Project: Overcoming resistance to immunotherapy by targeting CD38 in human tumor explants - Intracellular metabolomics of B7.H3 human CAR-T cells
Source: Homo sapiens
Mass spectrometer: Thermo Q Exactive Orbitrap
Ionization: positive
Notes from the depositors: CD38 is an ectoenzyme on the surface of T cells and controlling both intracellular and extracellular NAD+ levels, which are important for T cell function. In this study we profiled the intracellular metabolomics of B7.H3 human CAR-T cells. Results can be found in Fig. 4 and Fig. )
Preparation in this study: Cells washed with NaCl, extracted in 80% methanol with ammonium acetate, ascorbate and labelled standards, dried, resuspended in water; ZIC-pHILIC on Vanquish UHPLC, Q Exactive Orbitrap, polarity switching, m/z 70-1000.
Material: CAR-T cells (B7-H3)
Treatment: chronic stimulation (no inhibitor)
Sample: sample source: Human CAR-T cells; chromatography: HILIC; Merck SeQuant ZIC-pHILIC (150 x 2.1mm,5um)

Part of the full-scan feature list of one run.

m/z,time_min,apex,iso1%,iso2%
123.079,2.85,3.2e5,-,-
235.108,2.85,2.4e5,-,-
186.149,2.85,2.3e5,-,-
166.090,2.87,2.0e6,-,-
166.104,2.87,1.1e6,-,-
196.061,2.87,9.2e5,-,-
262.092,2.87,5.7e5,-,-
166.154,2.87,5.1e5,-,-
166.109,2.87,4.6e5,-,-
162.103,2.89,1.9e6,-,-
166.105,2.89,1.6e6,-,-
280.102,2.89,1.0e6,-,-
242.223,2.89,6.6e5,-,-
143.045,2.89,6.1e5,-,-
108.045,2.89,5.5e5,-,-
168.102,2.89,5.2e5,-,-
329.098,2.89,5.2e5,-,-
254.064,2.89,4.3e5,-,-
233.085,2.89,4.0e5,-,-
125.035,2.89,3.8e5,-,-
282.109,2.89,2.8e5,-,-
166.050,2.89,2.7e5,-,-
138.055,2.91,1.1e6,-,-
118.050,2.91,5.5e5,-,-
432.115,2.91,4.6e5,-,-
166.040,2.91,4.6e5,-,-
208.155,2.91,4.5e5,-,-
287.124,2.91,3.9e5,-,-
166.062,2.91,3.6e5,-,-
217.071,2.91,3.6e5,-,-
131.061,2.91,3.6e5,-,-
404.230,2.91,2.2e5,-,-
225.124,2.91,2.2e5,-,-
152.082,2.93,1.9e6,-,-
136.087,2.93,1.8e6,-,-
225.087,2.93,1.6e6,12,-
179.093,2.93,1.5e6,-,-
100.076,2.93,1.5e6,-,-
126.103,2.93,1.5e6,-,-
111.092,2.93,1.5e6,-,-
166.091,2.93,1.5e6,-,-
163.098,2.93,1.5e6,-,-
193.109,2.93,1.4e6,-,-
125.082,2.93,1.4e6,-,-
242.285,2.93,1.3e6,19,-
155.093,2.93,1.3e6,-,-
127.087,2.93,1.3e6,-,-
139.098,2.93,1.2e6,-,-
128.082,2.93,1.2e6,-,-
149.082,2.93,1.2e6,-,-
138.103,2.93,1.2e6,-,-
170.093,2.93,1.2e6,-,-
168.113,2.93,1.2e6,-,-
181.109,2.93,1.1e6,-,-
115.087,2.93,1.0e6,-,-
150.103,2.93,1.0e6,-,-
175.098,2.93,9.4e5,-,-
114.066,2.93,9.4e5,-,-
117.066,2.93,9.3e5,-,-
156.077,2.93,9.3e5,-,-
164.094,2.93,9.0e5,-,-
206.103,2.93,8.6e5,-,-
202.109,2.93,8.6e5,-,-
177.114,2.93,8.5e5,-,-
123.067,2.93,8.5e5,-,-
168.077,2.93,8.5e5,-,-
165.114,2.93,8.2e5,-,-
144.113,2.93,8.1e5,-,-
109.076,2.93,8.0e5,-,-
141.077,2.93,7.9e5,-,-
148.087,2.93,7.8e5,-,-
191.093,2.93,7.3e5,-,-
205.109,2.93,7.0e5,-,-
235.119,2.93,7.0e5,-,-
189.114,2.93,7.0e5,-,-
234.135,2.93,6.9e5,-,-
129.102,2.93,6.3e5,-,-
165.077,2.93,6.1e5,-,-
142.098,2.93,6.1e5,-,-
180.113,2.93,5.7e5,-,-
145.098,2.93,5.5e5,-,-
134.072,2.93,5.5e5,-,-
153.077,2.93,5.5e5,-,-
161.082,2.93,5.5e5,-,-
236.114,2.93,5.3e5,-,-
108.056,2.93,4.8e5,-,-
130.098,2.93,4.7e5,-,-
219.124,2.93,4.7e5,-,-
259.130,2.93,4.7e5,-,-
243.135,2.93,3.8e5,-,-
177.077,2.93,3.8e5,-,-
271.130,2.93,3.6e5,-,-
248.151,2.93,2.8e5,-,-
100.051,2.93,2.7e5,-,-
314.181,2.93,2.3e5,-,-
344.146,2.93,2.3e5,-,-
153.114,2.95,8.3e5,-,-
142.050,2.95,5.8e5,-,-
252.108,2.95,4.8e5,-,-
336.119,2.95,4.0e5,-,-
